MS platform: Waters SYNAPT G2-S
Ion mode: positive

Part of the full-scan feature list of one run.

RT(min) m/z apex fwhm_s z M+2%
1.32 1129.288 1.2e3 4 - -
1.32 1097.295 1.0e3 16 - -
1.33 1128.289 9.2e2 12 1 -
1.36 948.264 1.6e3 78 - -
1.36 908.237 1.7e3 9 - -
1.42 1055.281 1.0e3 3 - -
1.43 1023.278 1.4e3 5 - -
1.53 949.261 1.2e3 9 - -
1.54 687.183 1.2e3 1 - -
1.60 761.203 1.4e3 26 - -
1.60 687.185 1.1e3 5 - -
1.61 1129.297 9.4e2 3 - -
1.64 908.246 9.6e2 2 - -
1.64 1097.297 9.6e2 22 - -
1.65 1023.280 1.6e3 8 - -
1.68 1021.281 1.3e3 29 - -
1.69 874.247 1.3e3 8 - -
1.73 236.056 1.2e3 5 - -
1.77 799.229 9.9e2 5 - -
1.81 949.262 1.6e3 4 - -
1.81 1095.297 1.2e3 18 - -
1.84 835.219 1.2e3 47 - -
1.84 1129.289 1.0e3 21 - -
1.86 1054.273 1.3e3 34 - -
1.86 1130.289 9.4e2 12 - -
1.87 1022.281 1.4e3 27 - -
1.87 874.246 1.5e3 18 - -
1.89 1055.272 1.3e3 9 - -
1.89 980.255 1.9e3 10 - -
1.89 486.492 1.2e3 19 1 -
1.89 947.263 1.7e3 31 - -
1.89 1096.301 1.0e3 6 - -
1.97 611.171 2.3e3 77 - -
1.98 1056.275 1.1e3 3 - -
1.99 514.523 1.7e3 24 - -
2.01 537.153 1.0e3 39 - -
2.02 759.206 2.9e3 6 - -
2.02 486.494 1.1e3 5 - -
2.02 284.325 1.1e3 9 - -
2.05 1056.269 1.0e3 16 - -
2.05 948.262 1.2e3 5 - -
2.06 1129.291 1.1e3 7 - -
2.11 908.235 1.4e3 3 - -
2.11 473.254 1.8e3 7 1 -
2.11 415.202 1.3e3 3 1 -
2.15 1021.282 1.1e3 9 - -
2.15 981.255 1.1e3 11 - -
2.21 873.246 1.7e3 32 - -
2.22 835.221 1.0e3 9 - -
2.23 130.063 1.0e3 9 - -
2.23 687.185 1.3e3 22 - -
2.28 610.171 3.0e3 18 - -
2.28 948.265 1.3e3 12 - -
2.31 906.239 2.2e3 23 - -
2.31 981.256 1.1e3 14 - -
2.32 908.238 1.5e3 21 - -
2.34 947.264 1.4e3 16 1 -
2.35 875.247 1.3e3 16 - -
2.36 361.358 1.7e3 10 - -
2.39 835.222 1.2e3 9 1 -
2.48 372.303 8.4e3 3 1 -
2.49 316.241 1.4e4 4 1 2
2.49 288.211 6.4e3 4 1 -
2.49 344.273 5.0e3 4 1 -
2.49 240.227 1.2e3 3 - -
2.50 191.069 1.3e3 14 - -
2.53 982.262 9.1e2 6 1 -
2.53 98.974 1.2e3 12 - -
2.54 237.020 9.3e2 14 - -
2.55 346.172 1.0e3 14 - -
2.56 78.984 1.4e3 18 - -
2.58 908.242 1.0e3 4 1 27
2.61 1056.261 9.8e2 3 - -
2.62 981.253 1.3e3 5 - -
2.66 1022.282 1.3e3 11 - -
2.66 1024.280 9.3e2 7 - -
2.66 983.253 9.0e2 8 - -
2.68 1023.280 1.5e3 14 - -
2.68 980.256 1.8e3 15 - -
2.69 1096.299 1.4e3 13 - -
2.69 760.211 1.2e3 1 - -
2.69 686.190 9.7e2 2 - -
2.70 1055.284 1.3e3 2 - -
2.72 1056.272 1.7e3 24 - -
2.72 1171.316 9.5e2 5 1 43
2.73 874.250 1.3e3 3 - -
2.73 1098.297 9.6e2 6 1 -
2.73 1054.272 1.7e3 8 - -
2.74 834.225 1.2e3 4 - -
2.74 1095.298 1.5e3 10 - -
2.75 1055.273 1.7e3 21 - -
2.75 1097.298 1.4e3 8 - -
2.75 1129.289 1.3e3 9 - -
2.75 1057.273 1.2e3 8 1 29
2.79 1169.313 1.1e3 5 - -
2.79 1130.290 1.4e3 8 - -
2.79 873.246 1.3e3 4 - -
2.83 1170.314 1.3e3 9 - -
2.83 1172.321 9.7e2 2 - -
2.84 760.205 1.8e3 5 - -
2.84 1128.290 1.5e3 16 1 -
2.84 1171.314 1.2e3 9 - -
2.84 1131.290 1.1e3 16 - -
2.91 1098.299 9.7e2 9 - -
2.96 949.263 1.2e3 14 - -
2.98 874.245 1.5e3 15 1 24
2.99 950.262 9.5e2 8 1 -
2.99 873.246 1.4e3 12 - -
3.01 874.251 1.4e3 7 - -
3.01 983.252 9.9e2 14 - -
3.01 1054.273 1.4e3 13 - -
3.02 160.046 1.8e3 8 - -
3.02 799.229 9.6e2 5 - -
3.02 909.233 9.3e2 10 - -
3.03 1022.281 1.5e3 11 - -
3.04 486.492 1.2e3 19 - -
3.08 909.238 9.4e2 16 - -
3.16 1055.281 1.2e3 2 - -
3.18 610.171 3.1e3 3 - -
3.19 981.254 1.8e3 22 - -
3.19 214.248 1.0e3 6 - -
3.21 875.252 9.8e2 2 - -
3.23 873.246 1.9e3 23 - -
3.25 948.264 1.5e3 10 - -
3.25 876.244 9.3e2 4 - -
3.26 906.238 2.2e3 44 - -
3.26 305.296 1.1e3 30 1 -
3.26 909.237 9.5e2 8 - -
3.36 1023.279 1.2e3 12 1 50
3.39 761.196 9.0e2 2 - -
3.39 685.188 3.9e3 148 - -
3.39 834.220 2.2e3 48 - -
3.39 361.358 1.9e3 69 - -
3.39 514.523 1.8e3 126 - -
3.40 983.253 1.1e3 9 - -
3.40 537.153 1.1e3 26 - -
3.41 687.185 1.4e3 37 - -
3.42 612.169 1.7e3 32 - -
3.42 908.245 1.2e3 2 - -
3.42 1022.269 1.1e3 1 - -
3.43 611.171 2.5e3 28 - -
3.44 947.263 1.9e3 18 - -
3.44 873.235 9.2e2 4 - -
3.49 610.170 4.0e3 119 - -
3.49 875.246 1.3e3 11 - -
3.49 536.153 1.7e3 58 - -
3.49 236.990 9.1e2 19 - -
3.49 251.029 6.7e3 67 1 -
3.49 949.263 1.5e3 34 - -
3.49 874.247 1.4e3 6 - -
3.49 1097.297 1.0e3 15 1 -
3.50 332.324 2.9e4 265 - -
3.50 686.186 3.0e3 148 - -
3.50 1021.281 1.7e3 12 - -
3.50 1023.280 1.5e3 8 1 -
3.52 799.230 1.2e3 10 - -
3.52 253.027 9.2e2 10 - -
3.53 873.247 1.8e3 13 - -
3.53 948.265 1.2e3 7 - -
3.53 1024.280 9.5e2 5 - -
3.53 305.296 1.0e3 18 - -
3.54 1095.297 1.1e3 10 - -
3.60 687.186 1.4e3 17 - -
3.61 372.303 1.1e3 4 1 -
3.66 177.054 1.1e3 15 - -
3.67 981.256 2.0e3 10 - -
3.69 160.046 1.9e3 17 1 -
3.70 1130.294 1.1e3 2 1 -
3.70 758.204 6.1e3 117 - -
3.70 834.220 2.7e3 27 - -
3.70 761.203 2.0e3 37 - -
3.70 160.047 1.3e3 3 - -
3.72 759.205 4.0e3 106 - -
3.72 907.239 2.6e3 40 1 45
3.72 1056.270 1.8e3 16 - -
3.73 1128.289 1.4e3 11 1 -
3.73 906.238 2.9e3 35 - -
3.74 983.253 1.4e3 13 - -
3.76 304.293 4.4e3 178 - -
3.76 833.222 3.2e3 57 - -
3.76 1129.290 1.5e3 20 - -
3.76 1054.273 1.9e3 29 - -
3.76 191.069 1.0e3 20 - -
3.77 982.255 2.3e3 31 - -
3.86 160.047 1.6e3 6 - -
3.87 760.203 3.4e3 117 - -
3.87 981.256 2.2e3 21 - -
3.89 983.254 1.2e3 16 - -
3.89 980.255 2.5e3 33 - -
3.89 1055.274 2.0e3 40 - -
3.89 835.220 1.5e3 31 - -
3.89 1057.276 1.2e3 5 1 -
3.89 1130.288 1.5e3 33 - -
3.90 160.046 1.5e3 6 - -
3.90 832.221 3.9e3 40 - -
3.90 458.462 1.7e3 94 - -
3.92 316.242 1.0e3 9 - -
3.93 1057.271 1.0e3 16 - -
3.94 684.187 5.8e3 158 - -
3.98 1128.291 1.5e3 10 - -
3.99 1056.273 1.8e3 7 - -
3.99 265.044 1.2e3 7 - -
4.03 909.238 1.3e3 17 - -
4.07 982.244 9.4e2 2 - -
4.11 982.245 1.2e3 3 - -
4.15 908.245 1.1e3 3 - -
4.23 948.265 1.4e3 15 1 -
4.32 1023.281 1.2e3 13 - -
4.32 1095.298 1.1e3 8 1 107
4.32 799.230 9.5e2 21 - -
4.33 334.331 1.0e3 33 - -
4.33 1130.291 9.4e2 12 - -
4.36 1054.273 1.6e3 16 - -
4.36 800.231 1.0e3 21 - -
4.37 1021.281 1.6e3 19 - -
4.37 1056.273 1.3e3 16 - -
4.38 949.263 1.4e3 13 - -
4.43 873.254 1.4e3 3 - -
4.44 762.200 9.9e2 6 - -
4.52 909.238 1.0e3 27 - -
4.52 947.264 2.0e3 40 - -
4.52 983.251 9.9e2 3 - -
4.55 687.191 1.0e3 4 - -
4.57 1022.282 1.4e3 34 - -
4.57 612.169 1.6e3 28 1 -
4.57 983.254 1.0e3 17 - -
4.58 1130.289 9.2e2 7 - -
4.58 835.220 1.1e3 7 - -
4.60 116.998 1.5e3 12 - -
4.60 949.263 1.5e3 16 - -
4.61 284.325 9.8e2 34 - -
4.66 1095.299 1.1e3 5 1 -
4.66 261.055 1.1e3 21 - -
4.66 873.247 1.8e3 61 1 -
4.66 687.186 1.2e3 16 - -
4.68 909.237 9.1e2 7 1 -
4.69 360.355 6.0e3 229 - -
4.69 1130.291 1.2e3 7 1 -
4.69 1097.298 1.1e3 24 - -
4.69 458.462 1.7e3 44 - -
4.69 948.265 1.6e3 51 1 -
4.69 1021.279 1.4e3 5 - -
4.69 486.493 1.2e3 9 1 -
4.69 835.218 1.1e3 20 1 -
4.72 1171.320 9.1e2 6 - -
4.74 875.246 1.2e3 14 1 -
4.75 1054.272 1.8e3 5 - -
4.77 761.207 1.1e3 2 - -
4.79 160.046 2.1e3 9 - -
4.82 874.243 1.3e3 5 - -
4.83 1055.275 1.2e3 14 - -
4.83 1128.287 9.6e2 2 1 42
4.83 909.237 1.1e3 14 1 -
4.86 980.259 1.5e3 3 - -
4.87 1096.298 1.2e3 8 - -
4.88 1023.276 1.2e3 5 - -
4.89 333.327 7.2e3 264 - -
4.89 612.169 1.3e3 30 1 15
4.90 1056.271 1.4e3 49 - -
4.90 907.239 1.9e3 30 - -
4.91 982.254 1.5e3 28 - -
4.93 980.260 1.4e3 6 - -
4.95 948.271 9.9e2 7 - -
5.01 950.260 9.1e2 2 - -
5.03 908.238 1.9e3 49 - -
5.05 305.297 1.3e3 17 1 -
5.05 1055.276 1.1e3 4 - -
5.07 908.236 1.7e3 9 - -
5.08 1024.280 1.0e3 13 - -
5.09 1021.280 1.3e3 11 - -
5.10 1055.272 1.3e3 22 - -
5.10 799.229 1.0e3 30 1 -
5.10 1023.280 1.2e3 10 - -
5.11 874.247 1.5e3 21 - -
5.11 909.237 1.1e3 7 - -
5.12 1128.290 9.4e2 14 - -
5.12 908.237 1.6e3 27 - -
5.12 237.054 1.0e3 9 - -
5.19 948.254 1.1e3 8 - -
5.20 799.235 1.1e3 1 - -
5.22 981.258 1.6e3 2 1 -
5.22 875.249 1.3e3 2 - -
5.22 1056.272 1.1e3 14 - -
5.25 249.071 3.6e3 68 - -
5.27 235.056 2.1e4 151 - -
5.27 1023.288 9.4e2 1 - -
5.28 236.058 2.2e3 69 - -
5.28 1054.277 9.5e2 5 - -
5.43 687.186 9.9e2 7 - -
5.43 906.238 2.0e3 40 - -
5.44 1095.298 9.4e2 20 - -
5.45 685.188 2.4e3 56 - -
5.45 981.254 1.5e3 13 - -
5.46 1022.282 1.7e3 9 - -
5.46 761.203 1.4e3 3 - -
5.46 1096.299 1.1e3 4 - -
5.50 947.264 1.6e3 24 - -
5.56 949.273 9.5e2 4 - -
5.56 983.252 9.1e2 2 1 -
5.57 833.222 2.0e3 24 - -
5.59 1056.271 1.1e3 11 - -
5.59 908.243 1.1e3 3 - -
5.61 873.247 1.5e3 27 - -
5.61 874.247 1.4e3 10 - -
5.68 177.054 9.6e2 19 - -
5.69 949.263 1.3e3 18 1 -
5.69 799.230 9.6e2 13 - -
5.71 981.260 1.2e3 5 - -
5.71 361.358 1.6e3 34 - -
5.73 761.203 1.1e3 31 - -
5.77 875.247 1.2e3 6 - -
5.77 334.331 1.0e3 5 - -
5.77 1054.271 9.7e2 10 - -
5.78 1021.281 1.3e3 11 - -
5.80 610.171 1.8e3 18 - -
5.93 908.226 9.2e2 2 - -
5.94 982.260 1.1e3 2 - -
5.95 874.248 1.3e3 6 - -
5.95 1023.281 1.1e3 5 - -
5.95 835.220 9.6e2 15 - -
5.96 906.238 1.6e3 14 - -
6.06 874.251 1.2e3 5 1 -
6.12 907.243 1.2e3 3 - -
6.12 1021.281 9.8e2 23 - -
6.17 947.270 9.8e2 2 1 -
6.24 981.256 1.1e3 6 - -
6.26 1022.289 1.3e3 2 - -
6.35 1023.280 9.1e2 12 - -
6.35 182.187 9.4e2 11 - -
6.38 906.237 1.5e3 23 - -
6.38 761.205 9.8e2 3 - -
6.39 907.238 1.5e3 11 - -
6.39 610.172 1.4e3 2 - -
6.41 514.523 1.3e3 25 - -
6.41 948.264 1.1e3 11 - -
6.41 980.255 9.8e2 14 - -
6.43 907.241 1.4e3 3 - -
6.48 686.192 1.2e3 2 - -
6.51 875.246 1.0e3 21 - -
6.61 981.257 1.1e3 8 - -
6.62 191.070 1.3e3 40 - -
6.62 907.240 1.1e3 5 - -
6.69 873.248 1.1e3 8 - -
6.75 874.247 1.0e3 11 1 -
6.79 263.100 9.9e2 17 - -
6.87 907.229 9.9e2 1 - -
6.89 907.244 9.2e2 2 - -
6.90 832.221 1.7e3 14 - -
6.96 514.523 1.2e3 10 - -
6.97 149.024 1.7e3 27 - -
7.00 685.192 1.1e3 4 - -
7.03 78.984 1.2e3 12 - -
7.04 261.055 1.2e3 19 - -
7.04 834.220 1.2e3 7 - -
7.05 236.058 1.6e3 14 - -
7.05 177.054 1.2e3 19 - -
7.05 908.237 1.1e3 6 - -
7.13 346.172 1.2e3 31 - -
7.15 135.008 2.6e3 22 - -
7.16 116.998 1.8e3 18 - -
7.17 160.046 2.4e3 6 - -
7.17 514.524 1.2e3 6 - -
7.20 834.219 9.5e2 9 - -
7.28 832.228 1.0e3 1 - -
7.29 236.058 9.2e2 4 - -
7.38 518.320 1.6e3 3 - -
7.39 484.278 1.1e3 2 - -
7.45 339.261 2.2e3 8 1 -
7.46 464.272 1.6e5 7 1 7
7.46 500.293 8.3e4 7 1 7
7.46 482.283 3.9e4 7 1 6
7.46 517.319 1.3e4 8 1 10
7.46 999.577 1.0e4 5 1 26
7.46 538.247 9.5e3 7 1 14
7.46 522.274 4.1e3 7 1 -
7.46 1016.604 3.9e3 5 1 29
7.46 1033.630 2.9e3 5 1 21
7.46 1037.532 1.2e3 4 1 37
7.46 1050.654 1.4e3 4 1 22
7.47 759.205 1.5e3 37 - -
7.47 832.226 9.1e2 3 - -
7.47 484.274 9.5e2 8 1 -
7.48 1001.588 1.2e3 6 - -
7.48 906.238 9.4e2 9 - -
7.48 523.277 1.2e3 3 1 -
7.57 685.187 1.4e3 41 1 -
7.63 360.355 3.1e3 75 - -
7.64 514.523 1.2e3 10 1 -
7.72 834.220 9.6e2 8 - -
7.84 686.185 9.8e2 1 1 -
7.94 610.168 9.0e2 2 - -
7.94 514.522 9.7e2 20 - -
7.96 760.207 1.0e3 7 - -
7.99 758.204 1.9e3 50 - -
7.99 833.222 1.0e3 24 - -
8.02 834.221 9.9e2 3 - -
8.06 346.172 1.3e3 32 - -
8.08 906.237 9.4e2 8 - -
8.16 115.019 9.3e2 9 - -
8.19 760.208 9.6e2 5 1 -
